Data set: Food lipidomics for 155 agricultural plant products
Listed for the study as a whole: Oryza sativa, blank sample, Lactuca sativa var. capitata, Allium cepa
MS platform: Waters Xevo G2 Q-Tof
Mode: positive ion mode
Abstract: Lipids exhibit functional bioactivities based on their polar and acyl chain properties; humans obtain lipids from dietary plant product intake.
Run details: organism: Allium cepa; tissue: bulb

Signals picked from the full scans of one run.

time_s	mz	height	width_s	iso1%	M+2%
352	858.684	8.2e2	2	55	-
352	640.587	6.6e2	4	-	-
352	685.652	4.2e2	2	-	-
352	171.150	3.8e2	4	-	-
352	167.034	3.2e2	2	-	-
352	520.323	2.6e2	2	-	-
352	846.607	5.7e2	2	-	-
352	930.768	4.2e2	3	-	-
352	690.487	2.8e2	1	-	-
352	809.621	2.8e2	2	-	-
352	803.660	6.5e2	4	-	-
352	843.659	4.7e2	3	-	-
352	848.620	4.2e2	1	-	-
352	129.100	3.3e2	4	-	-
352	978.754	3.3e2	2	-	-
353	760.205	6.6e2	2	-	-
353	759.570	5.5e2	2	-	-
353	860.622	5.4e2	2	-	-
353	761.611	3.2e2	2	-	-
353	783.582	3.0e2	2	-	-
353	241.200	3.0e2	4	-	-
353	759.220	7.5e2	4	60	-
353	786.598	5.7e2	3	-	-
353	712.485	5.4e2	6	-	-
353	874.630	4.9e2	3	-	-
354	843.673	7.9e2	2	-	-
354	954.748	6.3e2	4	63	-
354	928.768	6.2e2	5	57	-
354	804.643	4.4e2	3	53	-
354	877.621	4.2e2	2	-	-
354	392.283	4.2e2	3	-	-
354	518.291	5.7e2	2	-	-
354	803.643	3.6e2	7	-	-
354	688.614	3.5e2	2	-	-
354	955.771	2.9e2	3	-	-
354	713.498	2.7e2	13	-	-
354	758.573	7.4e2	3	-	-
354	945.592	6.1e2	7	-	-
354	724.695	5.6e2	5	-	-
354	688.627	4.9e2	4	-	-
355	784.602	8.5e2	5	-	-
355	668.655	6.1e2	3	-	-
355	831.704	4.5e2	6	37	-
355	691.517	3.7e2	4	-	-
355	874.741	3.4e2	5	-	-
355	860.645	4.9e2	7	-	-
355	716.520	4.0e2	8	54	-
355	799.633	3.2e2	4	-	-
355	857.595	3.2e2	4	-	-
355	840.677	3.0e2	4	-	-
356	1002.744	9.4e2	10	-	-
356	575.506	9.0e2	6	-	-
356	712.501	7.0e2	4	-	-
356	1004.759	6.5e2	7	-	-
356	846.608	6.1e2	7	-	-
356	877.647	5.2e2	7	-	-
356	855.709	4.9e2	6	-	-
356	710.602	3.8e2	7	-	-
357	877.633	8.5e2	7	-	-
357	710.471	6.5e2	9	55	-
357	407.278	4.4e2	5	-	-
357	898.732	3.6e2	5	-	-
358	425.286	9.0e2	6	-	-
358	577.514	5.7e2	7	43	-
358	926.755	3.0e2	6	-	-
359	1003.742	6.0e2	7	-	-
359	912.705	5.9e2	7	-	-
359	1039.851	5.9e2	4	-	-
359	1038.831	4.8e2	7	-	-
359	118.086	4.4e2	6	-	-
359	604.520	2.8e2	8	-	-
359	875.656	2.7e2	11	-	-
360	761.588	5.0e2	15	-	-
360	207.156	3.9e2	6	-	-
360	1018.735	3.6e2	6	-	-
361	831.674	8.0e2	8	-	-
361	1067.833	2.9e2	3	-	-
362	149.932	8.8e2	16	-	-
362	969.759	6.9e2	4	-	-
362	782.567	5.5e2	18	69	-
362	926.737	4.7e2	4	-	-
362	844.625	4.2e2	5	-	-
362	1112.643	4.0e2	4	-	-
362	1114.651	3.4e2	6	-	-
362	1002.708	2.7e2	8	-	-
362	1037.818	4.7e2	5	-	-
362	1079.845	4.3e2	4	-	-
362	1113.690	4.2e2	3	-	-
363	1054.734	5.2e2	4	-	-
363	601.508	7.5e2	4	-	-
363	1064.846	7.4e2	3	-	-
363	561.471	6.9e2	7	-	-
363	1044.782	4.8e2	6	-	-
363	689.508	4.8e2	4	-	-
363	998.777	4.2e2	3	-	-
363	714.487	4.0e2	7	-	-
363	575.488	3.5e2	6	-	-
364	714.502	4.2e2	26	-	-
365	845.683	9.6e2	5	-	-
365	1054.783	7.7e2	7	65	-
365	573.481	6.2e2	2	-	-
365	1049.786	6.1e2	8	-	-
365	847.617	5.2e2	3	-	-
365	985.798	4.9e2	6	-	-
365	392.289	3.6e2	8	-	-
365	727.711	5.9e2	6	-	-
365	860.652	5.5e2	5	-	-
365	712.493	5.4e2	7	-	-
365	758.585	4.7e2	6	-	-
365	129.104	3.8e2	5	-	-
366	726.710	5.9e2	5	-	-
368	190.964	8.5e2	3	-	-
368	338.338	3.9e2	6	-	-
368	727.689	2.6e2	5	-	-
369	838.630	9.6e2	4	-	-
369	760.573	6.5e2	5	-	-
369	994.793	5.7e2	7	63	-
369	129.100	3.3e2	3	-	-
369	1034.788	2.7e2	5	-	-
370	846.710	8.9e2	3	-	-
370	690.507	8.4e2	17	-	-
370	846.643	7.6e2	10	-	-
370	710.662	6.2e2	4	-	-
370	871.707	4.3e2	6	-	-
370	973.801	3.6e2	7	-	-
371	190.959	7.7e2	4	-	-
371	904.758	7.4e2	9	-	-
371	1197.899	7.1e2	6	-	-
371	911.755	5.4e2	4	-	-
371	875.644	4.6e2	9	-	-
371	902.745	3.9e2	8	-	-
371	930.772	3.8e2	11	68	-
371	875.672	5.0e2	6	-	-
371	910.749	4.3e2	9	-	-
371	930.793	4.2e2	9	-	-
371	893.539	3.4e2	12	-	-
372	758.565	5.6e2	15	-	-
372	854.631	2.7e2	9	-	-
374	689.495	5.7e2	7	-	-
374	842.698	4.8e2	9	-	-
374	932.778	4.6e2	5	-	-
374	573.471	3.7e2	7	-	-
375	842.654	7.1e2	8	-	-
375	1020.751	2.6e2	5	-	-
375	712.505	2.6e2	8	-	-
376	871.692	6.6e2	9	-	-
376	427.306	5.7e2	6	-	-
376	712.483	5.6e2	9	-	-
376	1041.838	3.2e2	9	-	-
376	207.162	2.8e2	6	-	-
377	842.675	6.5e2	5	-	-
377	671.471	4.1e2	7	-	-
377	873.661	4.1e2	10	-	-
377	879.652	3.9e2	6	-	-
377	833.684	3.8e2	4	-	-
377	861.649	2.6e2	8	-	-
377	118.085	2.6e2	7	-	-
378	784.588	7.8e2	16	-	-
378	743.655	4.3e2	3	-	-
378	1116.704	3.9e2	7	-	-
378	576.508	3.5e2	3	-	-
378	642.595	2.7e2	6	-	-
379	587.494	7.6e2	4	-	-
379	689.503	7.4e2	5	-	-
379	165.092	6.3e2	5	-	-
379	760.598	5.4e2	14	-	-
379	703.641	3.9e2	4	-	-
379	886.748	3.7e2	5	-	-
379	1004.717	3.7e2	6	-	-
379	691.502	3.5e2	7	-	-
379	1069.857	2.7e2	7	-	-
380	685.623	5.3e2	6	55	-
380	338.342	5.1e2	12	-	-
380	683.599	4.7e2	4	-	-
380	392.292	4.5e2	3	-	-
380	693.434	3.2e2	15	-	-
380	769.679	4.7e2	4	-	-
380	712.663	4.3e2	4	-	-
380	1040.842	4.0e2	2	-	-
380	884.732	3.5e2	4	-	-
380	588.507	3.2e2	5	-	-
381	928.767	8.1e2	2	-	-
381	711.616	6.7e2	4	-	-
381	684.601	5.4e2	7	-	-
381	856.681	3.1e2	3	-	-
381	650.620	2.7e2	3	-	-
381	690.503	8.3e2	2	-	-
381	713.679	7.4e2	4	-	-
381	1172.884	4.4e2	5	-	-
381	949.754	3.5e2	2	-	-
381	649.617	2.6e2	4	-	-
381	871.703	4.8e2	4	-	-
381	711.630	3.5e2	4	-	-
382	908.717	8.2e2	2	-	-
382	188.957	7.5e2	11	-	-
382	760.570	6.8e2	2	-	-
382	873.642	3.0e2	2	-	-
382	1067.843	6.0e2	2	-	-
382	714.521	4.1e2	2	-	-
382	171.152	2.8e2	3	-	-
